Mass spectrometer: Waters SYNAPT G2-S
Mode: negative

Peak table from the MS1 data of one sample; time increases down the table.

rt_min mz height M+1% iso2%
11.38 846.509 9.9e2 - -
11.38 888.444 8.8e2 50 -
11.38 839.482 8.6e2 - -
11.38 827.487 7.8e2 - -
11.38 644.392 7.3e2 - -
11.38 792.489 6.1e2 - -
11.38 447.287 5.9e2 - -
11.38 502.295 5.4e2 - -
11.38 861.500 4.9e2 - -
11.38 730.538 4.6e2 - -
11.38 760.527 4.4e2 - -
11.39 769.499 1.5e3 - -
11.39 467.315 1.4e3 - -
11.39 830.514 1.1e3 - -
11.39 419.256 1.0e3 - -
11.39 566.345 1.0e3 - -
11.39 808.543 8.8e2 - -
11.39 761.531 8.0e2 - -
11.39 914.500 7.3e2 - -
11.39 757.502 7.0e2 - -
11.39 562.348 6.7e2 - -
11.39 733.504 6.6e2 - -
11.39 663.442 6.2e2 - -
11.39 698.480 5.1e2 - -
11.39 677.434 4.3e2 - -
11.39 754.498 4.2e2 - -
11.41 820.421 1.3e3 - -
11.41 800.469 1.0e3 - -
11.41 562.243 9.9e2 - -
11.41 807.515 8.8e2 - -
11.41 822.545 5.4e2 - -
11.41 251.085 4.9e2 - -
11.41 841.442 4.5e2 - -
11.41 875.515 4.5e2 - -
11.43 638.571 1.3e3 - -
11.43 467.322 9.6e2 - -
11.43 839.434 9.1e2 - -
11.43 829.497 5.6e2 - -
11.43 801.560 5.3e2 - -
11.45 870.507 7.3e2 - -
11.45 802.486 7.0e2 - -
11.45 834.611 5.3e2 - -
11.46 660.387 5.1e2 - -
11.48 851.468 1.1e3 - -
11.48 694.632 8.0e2 43 -
11.48 831.514 7.0e2 - -
11.48 639.574 4.2e2 - -
11.50 805.587 2.4e3 - -
11.50 799.585 1.7e3 - -
11.50 804.508 1.0e3 - -
11.50 832.517 8.9e2 - -
11.50 555.384 7.7e2 - -
11.50 605.370 7.5e2 - -
11.50 682.588 7.1e2 - -
11.50 814.524 6.9e2 - -
11.50 474.362 6.4e2 - -
11.50 784.475 6.4e2 - -
11.50 787.499 5.6e2 - -
11.50 818.523 5.5e2 - -
11.50 697.483 5.5e2 - -
11.50 361.201 4.5e2 - -
11.50 574.497 4.3e2 - -
11.51 769.555 3.7e3 - -
11.51 788.519 3.4e3 62 -
11.51 702.542 2.6e3 44 11
11.51 770.507 2.0e3 - -
11.51 728.558 1.8e3 - -
11.51 476.278 1.8e3 - -
11.51 536.370 1.3e3 43 -
11.51 780.586 1.2e3 - -
11.51 628.541 1.1e3 44 -
11.51 502.288 1.1e3 - -
11.51 700.526 9.7e2 52 -
11.51 684.602 9.3e2 - -
11.51 702.615 8.9e2 62 -
11.51 868.527 7.8e2 - -
11.51 554.477 7.7e2 - -
11.51 544.447 7.0e2 - -
11.51 255.233 5.6e2 - -
11.51 700.418 5.6e2 - -
11.51 854.513 5.4e2 - -
11.51 906.527 5.4e2 - -
11.51 658.407 5.3e2 - -
11.51 820.579 5.2e2 - -
11.51 666.638 5.2e2 - -
11.51 828.477 5.1e2 - -
11.53 840.458 1.4e3 - -
11.53 828.489 1.1e3 - -
11.53 875.461 8.9e2 - -
11.53 798.531 8.0e2 - -
11.53 321.230 4.4e2 - -
11.56 490.329 1.9e3 26 -
11.56 806.578 7.4e2 - -
11.56 736.516 6.3e2 - -
11.56 880.518 5.6e2 - -
11.56 578.346 5.5e2 - -
11.56 693.428 4.9e2 - -
11.56 805.512 4.7e2 - -
11.56 297.242 4.4e2 - -
11.58 821.426 6.1e2 - -
